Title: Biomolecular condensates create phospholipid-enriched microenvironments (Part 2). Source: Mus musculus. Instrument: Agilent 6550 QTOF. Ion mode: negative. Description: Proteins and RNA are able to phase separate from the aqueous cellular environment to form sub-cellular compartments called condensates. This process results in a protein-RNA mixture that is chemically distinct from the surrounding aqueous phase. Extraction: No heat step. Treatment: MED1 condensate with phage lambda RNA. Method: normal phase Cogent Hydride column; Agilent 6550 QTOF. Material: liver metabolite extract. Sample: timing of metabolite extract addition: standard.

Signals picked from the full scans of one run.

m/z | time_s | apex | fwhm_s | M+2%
511.013 | 61 | 1.7e4 | 46 | -
339.011 | 61 | 1.7e4 | 46 | -
685.019 | 61 | 1.6e4 | 48 | -
469.010 | 61 | 1.6e4 | 51 | -
667.021 | 61 | 1.6e4 | 73 | -
659.024 | 61 | 1.6e4 | 45 | -
701.022 | 61 | 1.6e4 | 74 | -
381.007 | 61 | 1.6e4 | 34 | -
625.019 | 61 | 1.6e4 | 77 | -
691.021 | 61 | 1.6e4 | 69 | -
307.004 | 61 | 1.6e4 | 37 | -
693.023 | 61 | 1.6e4 | 47 | -
697.023 | 61 | 1.6e4 | 46 | -
557.018 | 61 | 1.6e4 | 49 | -
533.015 | 61 | 1.5e4 | 76 | -
603.017 | 61 | 1.5e4 | 73 | -
553.013 | 61 | 1.5e4 | 74 | -
324.998 | 61 | 1.5e4 | 5 | -
729.025 | 61 | 1.5e4 | 46 | -
703.024 | 61 | 1.5e4 | 69 | -
495.013 | 61 | 1.5e4 | 81 | -
577.017 | 61 | 1.5e4 | 74 | -
497.013 | 61 | 1.5e4 | 45 | -
657.024 | 61 | 1.5e4 | 44 | -
643.020 | 61 | 1.5e4 | 74 | -
759.027 | 61 | 1.5e4 | 57 | -
629.019 | 61 | 1.5e4 | 79 | -
801.028 | 61 | 1.5e4 | 56 | -
673.021 | 61 | 1.5e4 | 72 | -
571.017 | 61 | 1.5e4 | 71 | -
721.026 | 61 | 1.5e4 | 59 | -
743.025 | 61 | 1.5e4 | 46 | -
594.022 | 61 | 1.4e4 | 23 | -
527.012 | 61 | 1.4e4 | 77 | -
521.013 | 61 | 1.4e4 | 77 | -
225.002 | 61 | 1.4e4 | 17 | -
589.018 | 61 | 1.4e4 | 44 | -
483.013 | 61 | 1.4e4 | 46 | -
737.024 | 61 | 1.4e4 | 69 | -
823.032 | 61 | 1.4e4 | 13 | -
439.010 | 61 | 1.4e4 | 19 | -
489.013 | 61 | 1.4e4 | 80 | -
653.022 | 61 | 1.4e4 | 44 | -
833.031 | 61 | 1.4e4 | 27 | -
616.023 | 61 | 1.4e4 | 8 | -
791.031 | 61 | 1.3e4 | 9 | 97
777.372 | 61 | 1.3e4 | 11 | -
507.015 | 61 | 1.3e4 | 76 | -
710.027 | 61 | 1.3e4 | 23 | -
606.022 | 61 | 1.3e4 | 16 | -
694.027 | 61 | 1.3e4 | 18 | -
735.026 | 61 | 1.3e4 | 30 | -
556.019 | 61 | 1.3e4 | 11 | -
827.031 | 61 | 1.3e4 | 31 | -
761.027 | 61 | 1.3e4 | 9 | -
821.032 | 61 | 1.3e4 | 24 | -
746.031 | 61 | 1.3e4 | 14 | -
813.027 | 61 | 1.3e4 | 44 | -
817.032 | 61 | 1.3e4 | 11 | -
498.019 | 61 | 1.3e4 | 14 | -
628.024 | 61 | 1.3e4 | 8 | -
638.025 | 61 | 1.3e4 | 31 | -
466.016 | 61 | 1.3e4 | 72 | -
602.025 | 61 | 1.3e4 | 13 | -
570.021 | 61 | 1.2e4 | 7 | -
424.011 | 61 | 1.2e4 | 18 | -
610.022 | 61 | 1.2e4 | 8 | -
668.026 | 61 | 1.2e4 | 13 | -
829.031 | 61 | 1.2e4 | 9 | -
650.030 | 61 | 1.2e4 | 15 | -
612.023 | 61 | 1.2e4 | 18 | -
748.030 | 61 | 1.2e4 | 6 | -
562.022 | 61 | 1.2e4 | 11 | -
456.014 | 61 | 1.2e4 | 13 | -
853.034 | 61 | 1.2e4 | 9 | -
712.027 | 61 | 1.2e4 | 25 | -
718.030 | 61 | 1.2e4 | 17 | -
270.985 | 62 | 2.9e4 | 12 | -
159.940 | 62 | 1.6e4 | 6 | -
662.034 | 62 | 1.6e4 | 25 | -
400.017 | 62 | 1.5e4 | 15 | -
471.008 | 62 | 1.5e4 | 19 | -
196.986 | 62 | 1.3e4 | 12 | -
688.028 | 62 | 1.3e4 | 26 | -
445.008 | 62 | 1.3e4 | 8 | -
580.021 | 62 | 1.3e4 | 14 | -
726.029 | 62 | 1.2e4 | 14 | -
784.034 | 62 | 1.2e4 | 7 | -
686.025 | 62 | 1.2e4 | 8 | -
730.029 | 62 | 1.2e4 | 7 | -
774.032 | 62 | 1.2e4 | 6 | -
692.026 | 62 | 1.2e4 | 15 | -
542.018 | 62 | 1.1e4 | 8 | -
218.989 | 63 | 4.0e4 | 65 | -
155.002 | 63 | 3.2e4 | 11 | -
235.954 | 63 | 3.0e4 | 25 | -
157.956 | 63 | 2.5e4 | 6 | -
238.981 | 63 | 2.2e4 | 7 | -
374.049 | 63 | 2.0e4 | 15 | -
443.920 | 63 | 2.0e4 | 5 | -
241.073 | 63 | 1.8e4 | 5 | -
656.033 | 63 | 1.7e4 | 25 | -
363.007 | 63 | 1.6e4 | 47 | -
310.001 | 63 | 1.4e4 | 13 | -
788.033 | 63 | 1.3e4 | 9 | -
550.020 | 63 | 1.2e4 | 8 | -
361.996 | 64 | 4.2e4 | 6 | -
405.021 | 64 | 4.0e4 | 7 | -
288.929 | 64 | 3.7e4 | 4 | -
117.929 | 64 | 3.4e4 | 9 | -
100.934 | 64 | 3.0e4 | 24 | -
140.986 | 64 | 2.9e4 | 13 | -
80.917 | 64 | 2.6e4 | 12 | -
169.017 | 64 | 2.5e4 | 14 | -
309.102 | 64 | 2.5e4 | 17 | -
132.923 | 64 | 2.3e4 | 24 | -
287.002 | 64 | 2.2e4 | 45 | -
78.919 | 64 | 2.1e4 | 9 | -
142.994 | 64 | 1.9e4 | 9 | -
499.102 | 64 | 1.8e4 | 17 | -
136.992 | 64 | 1.8e4 | 5 | -
334.063 | 64 | 1.7e4 | 13 | -
231.998 | 64 | 1.6e4 | 11 | -
312.010 | 64 | 1.5e4 | 22 | -
292.008 | 64 | 1.5e4 | 14 | -
232.983 | 64 | 1.5e4 | 8 | -
360.003 | 64 | 1.4e4 | 19 | -
195.906 | 64 | 1.4e4 | 4 | -
390.020 | 64 | 1.4e4 | 4 | -
421.008 | 64 | 1.3e4 | 14 | -
785.030 | 64 | 1.2e4 | 27 | -
138.986 | 65 | 4.4e4 | 16 | -
393.192 | 65 | 4.3e4 | 12 | -
377.197 | 65 | 4.2e4 | 10 | -
501.179 | 65 | 3.9e4 | 6 | -
324.006 | 65 | 3.4e4 | 5 | -
515.195 | 65 | 3.3e4 | 5 | -
329.035 | 65 | 3.1e4 | 16 | -
300.994 | 65 | 2.4e4 | 5 | -
607.131 | 65 | 2.2e4 | 10 | -
463.100 | 65 | 2.1e4 | 15 | -
202.998 | 65 | 1.9e4 | 21 | -
698.018 | 65 | 1.9e4 | 28 | -
363.181 | 65 | 1.8e4 | 10 | -
674.033 | 65 | 1.7e4 | 13 | -
374.011 | 65 | 1.4e4 | 16 | -
585.018 | 65 | 1.4e4 | 7 | -
325.005 | 65 | 1.4e4 | 11 | -
114.935 | 65 | 1.4e4 | 4 | -
619.277 | 65 | 1.3e4 | 7 | -
670.030 | 65 | 1.3e4 | 20 | -
457.012 | 65 | 1.2e4 | 11 | -
414.016 | 65 | 1.2e4 | 23 | -
216.986 | 65 | 1.1e4 | 11 | -
189.003 | 66 | 4.4e4 | 12 | -
696.025 | 66 | 2.4e4 | 17 | -
828.317 | 66 | 2.2e4 | 5 | -
416.002 | 66 | 2.0e4 | 6 | -
135.971 | 66 | 2.0e4 | 28 | -
590.248 | 66 | 1.5e4 | 8 | -
682.027 | 66 | 1.4e4 | 28 | -
645.085 | 66 | 1.3e4 | 8 | -
403.012 | 66 | 1.3e4 | 10 | -
369.010 | 66 | 1.3e4 | 5 | -
223.024 | 66 | 1.2e4 | 9 | -
799.028 | 66 | 1.2e4 | 20 | -
117.019 | 67 | 4.3e4 | 20 | -
234.996 | 67 | 2.1e4 | 38 | -
669.029 | 67 | 1.8e4 | 22 | -
161.011 | 67 | 1.4e4 | 11 | -
434.014 | 67 | 1.3e4 | 35 | -
94.995 | 68 | 3.4e4 | 12 | -
122.976 | 68 | 2.3e4 | 12 | -
313.065 | 68 | 2.2e4 | 12 | -
231.995 | 68 | 1.7e4 | 6 | -
373.083 | 68 | 1.7e4 | 12 | -
865.035 | 68 | 1.2e4 | 11 | -
126.905 | 69 | 1.8e4 | 20 | -
234.005 | 69 | 1.8e4 | 20 | -
200.994 | 69 | 1.7e4 | 9 | -
791.029 | 69 | 1.3e4 | 33 | -
847.034 | 69 | 1.2e4 | 8 | -
871.035 | 69 | 1.1e4 | 8 | -
155.866 | 70 | 3.9e4 | 19 | -
348.011 | 70 | 1.6e4 | 10 | -
196.992 | 70 | 1.4e4 | 13 | -
300.010 | 70 | 1.4e4 | 14 | -
803.032 | 70 | 1.3e4 | 20 | -
218.007 | 70 | 1.2e4 | 14 | -
228.999 | 70 | 1.1e4 | 17 | -
857.031 | 70 | 1.1e4 | 9 | -
435.083 | 71 | 3.7e4 | 13 | -
422.229 | 71 | 2.9e4 | 6 | -
508.046 | 71 | 2.1e4 | 13 | -
419.078 | 71 | 1.8e4 | 22 | -
167.002 | 71 | 1.6e4 | 6 | -
817.502 | 71 | 1.6e4 | 6 | -
819.516 | 71 | 1.5e4 | 4 | -
649.070 | 71 | 1.4e4 | 12 | -
391.093 | 71 | 1.4e4 | 8 | -
